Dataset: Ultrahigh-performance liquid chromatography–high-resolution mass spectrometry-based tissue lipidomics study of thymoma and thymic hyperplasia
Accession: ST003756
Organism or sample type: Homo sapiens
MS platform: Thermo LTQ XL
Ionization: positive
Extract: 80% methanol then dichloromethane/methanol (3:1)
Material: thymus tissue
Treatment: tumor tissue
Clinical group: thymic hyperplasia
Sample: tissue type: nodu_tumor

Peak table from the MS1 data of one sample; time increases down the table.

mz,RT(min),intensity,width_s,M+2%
717.600,15.73,5.8e3,21,-
160.181,15.73,5.7e3,38,-
870.571,15.73,4.7e3,9,-
178.159,15.73,4.6e3,9,-
618.473,15.73,4.5e3,6,-
1031.903,15.73,4.4e3,17,-
738.659,15.75,4.2e4,11,-
712.644,15.75,2.5e4,19,-
198.144,15.75,1.6e4,8,-
434.323,15.75,1.2e4,69,-
867.782,15.75,1.1e4,10,-
384.324,15.75,1.0e4,43,-
769.629,15.75,1.0e4,13,-
785.603,15.75,8.0e3,11,-
743.615,15.75,7.5e3,11,-
1057.295,15.75,6.1e3,15,-
636.664,15.75,5.1e3,6,-
795.645,15.76,1.1e4,10,-
429.493,15.76,6.6e3,15,-
229.199,15.76,5.4e3,58,-
922.751,15.78,8.4e3,16,-
920.813,15.78,8.3e3,10,-
937.725,15.78,6.3e3,21,-
909.692,15.78,6.1e3,10,-
838.749,15.78,5.1e3,45,-
265.144,15.78,4.8e3,43,-
429.240,15.78,4.7e3,30,-
944.826,15.80,1.2e4,27,-
200.012,15.80,7.4e3,12,-
936.821,15.80,7.0e3,33,-
811.619,15.80,6.9e3,11,-
457.399,15.80,6.7e3,57,-
821.661,15.81,1.8e4,8,22
837.635,15.81,1.7e4,9,-
844.738,15.81,1.6e4,5,-
869.719,15.81,1.3e4,10,-
130.050,15.81,5.0e3,8,-
913.748,15.81,4.8e3,7,-
407.339,15.81,4.7e3,8,-
895.735,15.83,3.0e4,24,-
